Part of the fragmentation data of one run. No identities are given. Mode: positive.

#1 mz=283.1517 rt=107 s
[52.9976,3%]|[53.0284,2%]|[54.0069,3%]|[70.0654,3%]|[81.0701,4%]|
[89.0596,7%]|[89.9313,3%]|[91.8892,5%]|[92.0870,3%]|[125.1621,3%]|
[149.1325,4%]|[152.0349,4%]|[164.9206,9%]|[197.1870,3%]|[198.1131,6%]|
[229.0024,3%]|[265.1413,8%]|[276.7788,3%]|[277.3429,3%]|[283.1517,100%]

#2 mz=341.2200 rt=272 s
[80.9481,5%]|[81.0702,6%]|[83.0857,6%]|[90.9767,10%]|[95.0855,7%]|
[97.0650,4%]|[105.0336,4%]|[107.0857,7%]|[109.0652,4%]|[109.1013,7%]|
[115.0753,5%]|[121.1014,8%]|[125.0963,6%]|[137.0965,11%]|[149.0598,4%]|
[163.0754,9%]|[177.0917,4%]|[181.1235,5%]|[289.1791,11%]|[305.2090,4%]|
[307.1905,9%]|[341.2198,100%]

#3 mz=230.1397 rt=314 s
[58.9830,3%]|[72.0811,9%]|[86.0964,8%]|[97.0646,7%]|[102.1214,4%]|
[109.1013,7%]|[109.8499,4%]|[142.0865,5%]|[148.1124,5%]|[149.1330,5%]|
[149.8804,5%]|[155.0704,8%]|[189.1134,4%]|[195.1386,8%]|[196.2023,4%]|
[212.1650,10%]|[213.1133,5%]|[230.1399,100%]

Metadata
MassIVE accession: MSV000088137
